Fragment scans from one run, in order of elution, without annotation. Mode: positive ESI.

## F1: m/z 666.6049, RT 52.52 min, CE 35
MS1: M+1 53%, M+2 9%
       m/z   I(rel) %
---------------------
  283.0677         13
  311.3762         33
  333.3201         11
  407.4784         18
  413.0380         13
  479.3032         11
  493.1379         13
  516.4664         12
  545.2899         18
  557.4929         12
  585.2822         24
  589.4491         15
  592.6217         22
  599.3520         18
  603.2015        100
  603.8657         20
  608.5826         28
  610.2369         19
  612.6650         15
  617.1196         54
  619.9096         14
  620.9093         19
  621.5359         16
  631.1417         31
  632.3185         15
  635.3918         24
  648.3505         89
  649.4249         56

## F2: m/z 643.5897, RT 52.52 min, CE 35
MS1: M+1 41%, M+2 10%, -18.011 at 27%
       m/z   I(rel) %
---------------------
  267.0111         25
  285.9888         24
  297.3485         20
  355.0508         31
  356.1250         32
  369.2279         19
  371.0105         80
  372.0205         63
  384.3100         18
  403.4412         23
  407.2904         19
  409.4113         15
  446.1779         24
  466.1225         16
  519.8640         15
  560.9644         18
  562.2626         25
  574.8478         14
  576.8853         16
  580.3320         27
  583.5428         21
  585.5749         16
  586.4394         18
  590.1282         24
  597.4705         37
  611.5440         21
  625.4423        100
  626.3978         40

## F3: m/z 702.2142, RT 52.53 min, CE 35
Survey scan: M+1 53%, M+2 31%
       m/z   I(rel) %
---------------------
  207.1706         19
  251.1118          6
  267.0227          8
  269.3109          7
  281.1870         22
  341.0446         15
  355.1448         35
  370.9417         30
  375.3885          8
  428.9752         76
  431.2899         10
  444.9833        100
  446.7169          9
  513.2394         11
  518.7810          9
  633.8545          6
  639.4577         11
  641.3799         18
  650.9463          9
  652.5757         13
  656.5738          6
  665.5294         14
  666.2452         46
  666.8895         23
  682.2097         11
  683.5958         51
  684.5609         18
  685.2333          8

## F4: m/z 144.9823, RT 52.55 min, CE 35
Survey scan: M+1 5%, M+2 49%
       m/z   I(rel) %
---------------------
  103.9238        100
  105.0160          3

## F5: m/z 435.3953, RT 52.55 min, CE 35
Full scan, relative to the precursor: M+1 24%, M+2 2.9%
       m/z   I(rel) %
---------------------
  171.1249        100
  373.3794          3
  375.1866          3
  377.2564          3
  389.3090          4
  400.4895          5
  417.2597         21
  418.4851         80

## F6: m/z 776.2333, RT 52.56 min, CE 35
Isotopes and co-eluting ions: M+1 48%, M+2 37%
       m/z   I(rel) %
---------------------
  267.2287         18
  281.0640         70
  341.0149         28
  355.1023         27
  371.0381         64
  429.1066         62
  445.0025         28
  492.5826         10
  502.8908         83
  518.9117         28
  521.0885         16
  538.6007         12
  562.2509         16
  573.2576         10
  587.7712          8
  599.7766         11
  648.1992         15
  715.6259         21
  716.4954         11
  717.5233         30
  729.4269         20
  730.5412         17
  731.6046         15
  739.5740         46
  740.6309        100
  757.4185         36
  758.3923         23
  759.3672         95

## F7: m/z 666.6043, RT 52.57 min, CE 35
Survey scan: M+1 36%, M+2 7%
       m/z   I(rel) %
---------------------
  311.3822         14
  315.1050          6
  321.1176          7
  324.3033          7
  394.1250          9
  409.4967          6
  423.9718          7
  446.8353         10
  509.2377          8
  525.3273          7
  547.4536          7
  553.7592          9
  575.3066         27
  585.4131         28
  592.4316         14
  602.1873          6
  603.3185         56
  606.7869         34
  608.6473         12
  610.3640          8
  617.1750         34
  621.0132         62
  621.6843          7
  631.1802         13
  634.4283         15
  635.1994         17
  648.3243        100
  649.5032         38

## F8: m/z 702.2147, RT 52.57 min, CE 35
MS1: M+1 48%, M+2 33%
       m/z   I(rel) %
---------------------
  207.0212          6
  267.1046         18
  281.0990         20
  296.8944         13
  341.1449         11
  355.1583         22
  371.0958         41
  428.9660         95
  430.9570          8
  444.9278        100
  449.1137          7
  597.3655          6
  601.6241          8
  612.9904         10
  623.5869          6
  638.4826          8
  639.7344          8
  642.6595         11
  644.6446          6
  652.8345          8
  655.5402         23
  657.4091          9
  665.3188         13
  665.9396         12
  666.6396         72
  683.4905         53
  684.4510         37
  685.3433         14

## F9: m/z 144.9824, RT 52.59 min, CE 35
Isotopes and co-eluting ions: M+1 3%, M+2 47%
       m/z   I(rel) %
---------------------
  103.9036        100
  104.9714          3

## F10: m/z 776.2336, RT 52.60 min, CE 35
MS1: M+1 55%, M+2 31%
       m/z   I(rel) %
---------------------
  267.3039         10
  281.1812         78
  296.9713          9
  341.0383          8
  355.0576         17
  370.9283         49
  429.0170         45
  445.0654         11
  490.9027          9
  502.9273        100
  519.4526         10
  521.4993         12
  557.3829         10
  603.2620         16
  647.4664         15
  687.7027         18
  702.5122          9
  713.5577         13
  715.6166         35
  716.5361          8
  730.6013         12
  731.4237         12
  734.0892          8
  739.9039         39
  740.6676         91
  757.5522         25
  758.3198         23
  759.5150         17

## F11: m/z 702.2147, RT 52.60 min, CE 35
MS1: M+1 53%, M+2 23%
       m/z   I(rel) %
---------------------
  207.0870         18
  223.1537         16
  267.1965         15
  281.1294          8
  296.9707         20
  341.1696         23
  355.1367         42
  371.0038         49
  397.0900          8
  425.4290         11
  429.0802         96
  431.0144          8
  445.0490        100
  462.2826          8
  503.1297         12
  610.5510          7
  613.6459         12
  641.6634         17
  642.7103         12
  652.3922         12
  653.2369         11
  655.2271         10
  655.8411          8
  657.8381          8
  665.0698          9
  666.4728         80
  683.5370         51
  684.4765         34

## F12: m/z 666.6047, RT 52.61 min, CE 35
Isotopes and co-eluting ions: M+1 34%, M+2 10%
       m/z   I(rel) %
---------------------
  394.7911         13
  432.9639         22
  453.4880         13
  477.8036         16
  480.6732         19
  519.4262         19
  536.3642         23
  543.5457         17
  557.4399         15
  563.5773         16
  571.1245         24
  585.3600         54
  599.3162         27
  603.3841         50
  606.6037         30
  608.2988         13
  610.2225         17
  617.5605         20
  620.6060         14
  621.5364         58
  625.4404         23
  630.1618         25
  631.0853         30
  634.4453         29
  635.1683         13
  648.3682        100
  649.3580         30
  650.2244         14

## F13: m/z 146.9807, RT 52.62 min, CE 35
       m/z   I(rel) %
---------------------
  105.8789        100
  119.1258          3

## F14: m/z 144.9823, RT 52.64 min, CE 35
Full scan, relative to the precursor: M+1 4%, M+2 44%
       m/z   I(rel) %
---------------------
  103.9911        100
  104.9657          3

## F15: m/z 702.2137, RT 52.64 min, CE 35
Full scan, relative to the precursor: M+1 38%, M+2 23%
       m/z   I(rel) %
---------------------
  207.0902         12
  223.1363         10
  251.1738          6
  266.9542         10
  281.0181         10
  296.8579         20
  341.2170          9
  355.0756         25
  371.0239         56
  429.0618        100
  431.1263          8
  437.1580          7
  444.9451         78
  529.2101          7
  587.4671          6
  613.3724          7
  638.2005          8
  639.3408          7
  641.5638         13
  642.6343         10
  643.6161         11
  655.3812         11
  657.5295          6
  666.4304         76
  667.0831         20
  683.3898         22
  684.2376         29
  685.3896         17

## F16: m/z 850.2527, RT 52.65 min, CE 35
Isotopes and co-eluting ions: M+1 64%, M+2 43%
       m/z   I(rel) %
---------------------
  250.8245         11
  265.1087          9
  267.2247         18
  281.0450         55
  285.0123          8
  297.1585          6
  325.0876         12
  341.1058         14
  354.9895        100
  370.9062         18
  444.7717         39
  462.1797          9
  502.6638         15
  593.2285         24
  620.5744          8
  641.1480         12
  647.7126         11
  718.0283         18
  719.9197          8
  782.4390          7
  786.3454          6
  790.7584          7
  803.3177         20
  804.0986          8
  805.4984         10
  813.8889         46
  814.6519         73
  832.5707          9

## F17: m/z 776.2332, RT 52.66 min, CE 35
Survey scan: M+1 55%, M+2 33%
       m/z   I(rel) %
---------------------
  281.2714         54
  282.9374          7
  297.0434         13
  298.9333          9
  325.3842          7
  341.0877         14
  355.0863         18
  370.9430         46
  429.0432         39
  444.9097         40
  461.5150         12
  503.0067         81
  601.5822          9
  659.3300          8
  687.8331         15
  695.3563          7
  712.0414          9
  713.6322         13
  715.5292         36
  716.7256         18
  717.7453          7
  731.5354         21
  734.2717          8
  739.1365         11
  740.4803        100
  757.3521         31
  758.1536          9
  759.3507         50

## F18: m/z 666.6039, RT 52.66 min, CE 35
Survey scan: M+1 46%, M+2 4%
       m/z   I(rel) %
---------------------
  311.2307         33
  371.3642         19
  372.0651         11
  393.8766         11
  446.4976         11
  448.0859         21
  547.4224         11
  566.5695         11
  571.4827         11
  585.2966         13
  586.2120         10
  589.5757         17
  592.6107         15
  599.5482         13
  603.1118         55
  603.7289         22
  607.3629         14
  616.7415         17
  617.5511         19
  620.1459         11
  621.1002         51
  625.5756         33
  630.4028         13
  631.4185         17
  635.1357         38
  635.7603         11
  648.3493         93
  649.3702        100

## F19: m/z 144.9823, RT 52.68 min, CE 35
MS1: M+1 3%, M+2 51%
       m/z   I(rel) %
---------------------
  103.9219        100
  104.9411          3

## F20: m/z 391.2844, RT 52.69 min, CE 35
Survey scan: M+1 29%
       m/z   I(rel) %
---------------------
  149.0433        100
  167.0622         24
  260.0012          7
  260.8089          9
  277.7634          2
  278.9513         39
  315.8839          2
  333.1595          3
  345.1951          2
  370.0492          4
  370.8019          3
  373.1422          7
  374.2788          2

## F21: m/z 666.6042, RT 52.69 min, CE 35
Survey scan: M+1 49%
       m/z   I(rel) %
---------------------
  239.2260         13
  295.3599         12
  461.3672         10
  477.7668         10
  478.4129         11
  518.4157         10
  536.3453          9
  545.0898         12
  550.7509         11
  575.2744         39
  576.5149          9
  585.0908         49
  589.4503         11
  602.4728         11
  603.3149         86
  606.3041         35
  608.5694         16
  609.4809         12
  610.4932         17
  613.2395         24
  617.3388         40
  620.2430         32
  621.2459         53
  625.3530         16
  630.1093         10
  634.3885         28
  648.4867        100
  649.5465         49

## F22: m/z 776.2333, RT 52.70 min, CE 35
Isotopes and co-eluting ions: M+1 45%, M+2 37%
       m/z   I(rel) %
---------------------
  249.2191         17
  267.1287         38
  268.7056         15
  281.1077         61
  321.1482          9
  325.0650          8
  341.1783         11
  355.1760         34
  370.8812         54
  428.9358         35
  445.1792         15
  502.0490         11
  502.9592         98
  518.5969         15
  521.3077         18
  617.7778          9
  713.7349         34
  715.3105         27
  716.0084         29
  729.3228         20
  730.7365         12
  731.5396         14
  739.3418         14
  740.3923        100
  741.2086          9
  757.4434         25
  758.7369         19
  759.4515         52

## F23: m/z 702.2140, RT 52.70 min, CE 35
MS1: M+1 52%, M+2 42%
       m/z   I(rel) %
---------------------
  207.0562         10
  223.1385         10
  250.9128          9
  267.1107          9
  281.1428         11
  297.0314         19
  340.9179         12
  355.1705         27
  365.3775          8
  371.1055         40
  429.0574        100
  444.8407         93
  447.1813         19
  545.6486         11
  571.3301         15
  597.4678          8
  640.6993         16
  641.5394         16
  643.4539          9
  650.6703         12
  652.6344          9
  655.6606         24
  656.4171         18
  665.3771          9
  666.2694         67
  667.0013         21
  683.5854         51
  684.6606         15

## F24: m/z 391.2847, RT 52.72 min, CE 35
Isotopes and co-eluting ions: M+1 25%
       m/z   I(rel) %
---------------------
  137.0455          3
  149.0751        100
  150.0390          3
  166.9510         23
  278.9446         40
  280.1147          2
  345.1157          3
  355.3275          3
  359.0367          2
  363.2244          2
  369.7279          3
  372.3571          4
  373.2030          8
  374.2377          4

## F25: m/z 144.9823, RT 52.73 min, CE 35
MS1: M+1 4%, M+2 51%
       m/z   I(rel) %
---------------------
  103.8796        100

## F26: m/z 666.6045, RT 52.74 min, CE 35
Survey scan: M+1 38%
       m/z   I(rel) %
---------------------
  430.9396         19
  479.5075         23
  529.7915         38
  554.4603         18
  557.2352         25
  567.4216         26
  577.6402         15
  585.4144         38
  589.1429         27
  599.4133         31
  603.1215        100
  603.9058         35
  606.2734         33
  609.2071         31
  611.0863         15
  613.3285         22
  617.2007         45
  620.5463         27
  621.4090         21
  622.3387         17
  623.4609         16
  625.4693         15
  630.9081         45
  634.6015         39
  635.4848         46
  648.3067         59
  649.3762         45
  650.5145         15

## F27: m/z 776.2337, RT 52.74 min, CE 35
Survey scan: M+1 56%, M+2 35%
       m/z   I(rel) %
---------------------
  265.2306         10
  281.1450        100
  285.2993         10
  296.9268         19
  325.2214         13
  355.0820         17
  371.0026         70
  429.0622         49
  444.8525         20
  502.4385         39
  503.0474         64
  518.8546         23
  519.4803         14
  520.7685         11
  521.6065         13
  547.1274         10
  625.3074         13
  647.7538         19
  687.5778         15
  702.2469         13
  716.3575         10
  718.2338         13
  722.4057         11
  739.6214         42
  740.6254         92
  757.4091         35
  758.4215         45
  759.4478         48

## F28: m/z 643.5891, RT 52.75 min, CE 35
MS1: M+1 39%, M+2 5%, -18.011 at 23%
       m/z   I(rel) %
---------------------
  223.1253         26
  237.1474         16
  267.1467         20
  307.9074         19
  315.3004         18
  355.0503         59
  356.2007         41
  371.0096         52
  372.1134         58
  445.7775         19
  455.5490         15
  457.9659         16
  511.2578         18
  513.2768         18
  515.1789         20
  521.9713         20
  552.6950         26
  569.4552         31
  579.6089         15
  580.3862         19
  585.6745         22
  592.2730         15
  594.1874         31
  597.1872         34
  599.5168         24
  612.2110         32
  625.5938        100
  626.5488         22

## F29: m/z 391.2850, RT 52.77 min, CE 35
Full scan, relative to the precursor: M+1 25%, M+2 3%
       m/z   I(rel) %
---------------------
  149.0020        100
  167.0560         20
  259.9083          3
  278.8878         38
  372.3174          4
  373.2070          7
  374.0449          3

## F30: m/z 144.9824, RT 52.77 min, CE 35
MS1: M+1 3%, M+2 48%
       m/z   I(rel) %
---------------------
  103.9963        100

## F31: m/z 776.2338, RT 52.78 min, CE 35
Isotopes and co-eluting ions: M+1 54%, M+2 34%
       m/z   I(rel) %
---------------------
  249.1121         12
  267.1087         14
  281.1398         92
  297.0898         19
  355.0811         20
  371.1484         47
  428.9556         48
  444.9901         39
  502.8468         71
  507.3046         14
  518.3395         14
  519.0193         21
  521.1117         18
  629.7308         11
  659.2482         19
  661.0363         12
  669.6465         11
  680.5112         14
  715.7830         28
  717.4852         22
  727.5828         13
  729.8036         28
  730.6479         11
  740.1613        100
  740.9676         16
  757.4572         42
  758.3313         20
  759.2657         41

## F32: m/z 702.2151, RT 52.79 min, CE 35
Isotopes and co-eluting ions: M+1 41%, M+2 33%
       m/z   I(rel) %
---------------------
  207.1798          9
  223.1939         11
  267.1127         21
  281.0822         14
  296.9177         25
  341.1312         33
  355.0106         31
  371.0400         78
  428.9304        100
  431.1541          9
  444.3602         19
  445.1226         62
  462.7377          8
  518.7510         11
  572.0450         11
  583.9030          8
  613.6204         16
  614.3071          9
  637.6671         12
  640.5515         13
  641.5880         10
  642.8907          8
  656.4016         14
  665.7852         10
  666.6697         64
  683.6288         47
  684.5870         26
  685.5193          8

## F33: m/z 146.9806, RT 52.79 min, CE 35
       m/z   I(rel) %
---------------------
  106.0115        100

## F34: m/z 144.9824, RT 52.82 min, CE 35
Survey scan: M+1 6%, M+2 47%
       m/z   I(rel) %
---------------------
  103.9005        100

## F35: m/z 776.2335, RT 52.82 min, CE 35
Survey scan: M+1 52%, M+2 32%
       m/z   I(rel) %
---------------------
  281.1866         70
  296.8411         14
  341.1205         29
  355.1473         37
  371.0029         26
  410.6541         11
  429.0537         40
  445.0455         29
  476.6566         10
  503.0358        100
  518.8873         17
  549.5379         14
  555.5422         15
  573.5070         10
  603.5507         10
  675.3323         16
  713.7393         11
  715.6566         18
  716.6402         10
  718.7568         10
  729.5234         12
  734.4769         11
  740.0433         40
  740.7620         83
  741.7531         17
  757.6010         66
  758.6183         49
  759.5120         35

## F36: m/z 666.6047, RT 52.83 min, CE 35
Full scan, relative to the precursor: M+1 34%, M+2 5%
       m/z   I(rel) %
---------------------
  359.3799          9
  451.3925         12
  461.3175          9
  479.2507          8
  495.7915          9
  508.0738         12
  521.2631          8
  550.4086          8
  553.7093         15
  557.7132         10
  571.3620          9
  578.4960         11
  585.2397         22
  595.4705         14
  599.3994         30
  603.1675         77
  606.4411         12
  608.9196         14
  610.3930         12
  613.2789          8
  617.4654         37
  620.2800         29
  621.3965         36
  630.1216         20
  631.0228         32
  634.5184         10
  635.1557         24
  648.6395        100

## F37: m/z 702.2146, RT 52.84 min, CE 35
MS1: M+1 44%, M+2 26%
       m/z   I(rel) %
---------------------
  223.0876         13
  267.0996         11
  281.1600         18
  297.0899         12
  341.1988         12
  355.1177         19
  370.9291         51
  377.3831          8
  429.1598         77
  431.1660          8
  433.1155          8
  445.0184        100
  446.9815          6
  460.9479          7
  462.5342          7
  503.3062         10
  513.4005          6
  614.3954         13
  641.5332         14
  643.8470         14
  655.6874         11
  657.6000         17
  658.7854          9
  665.8361         43
  666.5709         62
  669.8965          6
  683.6088         50
  684.8283         10

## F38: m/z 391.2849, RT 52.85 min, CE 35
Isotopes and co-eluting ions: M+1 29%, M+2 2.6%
       m/z   I(rel) %
---------------------
  149.0459        100
  150.1126          3
  167.0057         22
  278.9357         40
  369.7448          2
  373.1869          7

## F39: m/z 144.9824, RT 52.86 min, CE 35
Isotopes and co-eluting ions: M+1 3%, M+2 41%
       m/z   I(rel) %
---------------------
  103.9381        100

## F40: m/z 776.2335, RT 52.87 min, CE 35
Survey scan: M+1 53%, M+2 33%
       m/z   I(rel) %
---------------------
  267.1254         21
  281.2155         53
  297.1083         15
  340.9003         11
  355.1910         39
  370.9543         50
  428.9720         40
  444.9248         33
  502.7717         71
  503.4407         17
  518.7877         29
  520.7222         12
  521.3608         12
  546.4716         10
  561.6913         10
  571.2769          9
  592.2307         11
  605.9396          8
  625.3840          8
  712.6207         14
  715.8952         11
  717.5648         12
  729.6536         28
  740.2057        100
  740.8723         46
  757.2569         24
  758.0897         11
  759.0071         22

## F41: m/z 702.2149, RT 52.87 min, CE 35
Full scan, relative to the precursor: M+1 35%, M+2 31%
       m/z   I(rel) %
---------------------
  223.0181         10
  251.0961         11
  267.1279         18
  281.1355         21
  297.0564         11
  301.3666          9
  339.1589          7
  340.8875         20
  355.1024         28
  370.9210         54
  388.9041          8
  429.0546         99
  445.0647         73
  517.7837         14
  518.8456         11
  560.3906          7
  586.4058          7
  613.3999          8
  641.7372         20
  642.7775         10
  655.3943         16
  665.5250         24
  666.5273        100
  667.2473         10
  682.8600         13
  683.6089         55
  684.4067         21
  685.2553          8

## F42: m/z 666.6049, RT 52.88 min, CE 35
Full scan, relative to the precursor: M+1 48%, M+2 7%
       m/z   I(rel) %
---------------------
  248.9549         11
  273.1568         11
  275.0532         13
  328.7631         13
  339.2407         12
  403.0221         18
  428.2919         14
  450.0795         12
  483.8300         16
  531.2579         15
  536.3849         14
  543.4479         18
  552.2866         10
  581.9686         10
  585.2571         50
  589.4387         25
  592.0925         22
  599.3495         29
  602.5367         12
  603.2478         75
  610.4610         12
  617.5261         90
  620.9780         58
  625.2339         19
  635.2278         21
  648.3647        100
  649.4870         50
  650.3655         11

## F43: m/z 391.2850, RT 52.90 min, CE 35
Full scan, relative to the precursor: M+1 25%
       m/z   I(rel) %
---------------------
  149.0098        100
  166.9822         23
  259.8965          4
  278.2002          3
  278.9651         34
  326.9735          2
  372.0369          3
  373.1795          8

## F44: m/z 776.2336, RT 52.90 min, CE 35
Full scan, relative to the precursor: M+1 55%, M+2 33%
       m/z   I(rel) %
---------------------
  267.1715          5
  281.0168         78
  297.0124         10
  341.0323         17
  355.0447         22
  371.0574         30
  415.0571         10
  429.0784         44
  444.9329         18
  502.7888        100
  517.8303          8
  518.8391         14
  519.7345          7
  520.6829          6
  557.5637          6
  589.3981          9
  603.5378          4
  658.9172          4
  713.7602          8
  715.5793          9
  717.4356         10
  729.6975          6
  740.3902         91
  743.7045         10
  757.1625         18
  757.8115          7
  758.6332         26
  759.5355         30

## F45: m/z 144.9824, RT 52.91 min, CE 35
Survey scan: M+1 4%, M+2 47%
       m/z   I(rel) %
---------------------
  103.8851        100

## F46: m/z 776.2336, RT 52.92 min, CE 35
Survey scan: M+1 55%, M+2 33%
       m/z   I(rel) %
---------------------
  268.1620         11
  281.0613         29
  282.1611         23
  355.0871         14
  356.0060         12
  371.9763         12
  429.0913         27
  430.2770          9
  444.9336         16
  446.1450         15
  473.5098         10
  502.8180         26
  503.8915         50
  519.6102         12
  561.6891         12
  577.4097         11
  617.2834          9
  661.9968          9
  689.4655         15
  713.4734         20
  716.6713         17
  717.4855         11
  727.4667         14
  740.5363         37
  741.4863        100
  758.4600         25
  759.4102         29
  760.6986         25

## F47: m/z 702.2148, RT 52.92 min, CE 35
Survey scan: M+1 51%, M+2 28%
       m/z   I(rel) %
---------------------
  222.9889         17
  251.0367          9
  267.1180         19
  281.1149         31
  297.1551         10
  341.1323         18
  355.1880         34
  370.9175         58
  427.4664         12
  429.0600         98
  433.0165         15
  444.8740         91
  511.3138         14
  513.7344          9
  518.6069         19
  553.2227         10
  613.5528         21
  627.6459         10
  641.4188          9
  642.3374         12
  643.5289         28
  655.5141         20
  665.8719         13
  666.5769        100
  667.3185         12
  682.8734         16
  683.5978         74
  684.4355         35

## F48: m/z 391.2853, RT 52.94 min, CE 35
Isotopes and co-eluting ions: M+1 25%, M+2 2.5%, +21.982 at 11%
       m/z   I(rel) %
---------------------
  149.0344        100
  150.0914          2
  166.9665         19
  278.9377         39
  345.0107          3
  373.2606          5
  374.2299          3

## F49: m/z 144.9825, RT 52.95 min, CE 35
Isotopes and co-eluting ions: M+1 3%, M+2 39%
       m/z   I(rel) %
---------------------
  103.9133        100

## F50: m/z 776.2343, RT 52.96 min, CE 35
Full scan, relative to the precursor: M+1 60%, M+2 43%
       m/z   I(rel) %
---------------------
  266.9749         15
  281.1516         64
  296.9665         20
  325.1864         12
  340.9261         13
  355.0006         37
  370.9016         53
  388.9320         24
  429.1223         51
  441.4683         10
  444.9448         29
  502.8894        100
  518.9872         27
  531.5260         10
  557.3886         11
  560.5110         11
  587.4627         12
  676.6835         11
  713.7802         14
  714.6716         18
  715.6989         11
  716.5028         13
  717.5652         10
  739.9919         76
  740.7465         64
  757.4142         20
  758.6358         13
  759.4082         47

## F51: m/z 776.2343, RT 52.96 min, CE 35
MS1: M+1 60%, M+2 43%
       m/z   I(rel) %
---------------------
  281.1505         31
  282.1851         21
  341.1127         15
  356.0673         13
  371.0481         23
  372.0245         12
  445.0701         19
  446.0605         19
  477.2737          9
  489.3104         10
  502.5549         14
  503.8824         65
  519.8643         11
  607.4714          8
  631.3121         10
  702.5035          9
  703.3506          9
  713.5319          8
  716.6547         17
  717.6357         16
  718.8417         11
  730.7894         10
  731.6949          8
  740.6391         19
  741.5463        100
  745.6261         11
  758.5333         44
  759.4780         40

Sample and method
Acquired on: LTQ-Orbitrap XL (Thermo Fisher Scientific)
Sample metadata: blank injection
Dataset: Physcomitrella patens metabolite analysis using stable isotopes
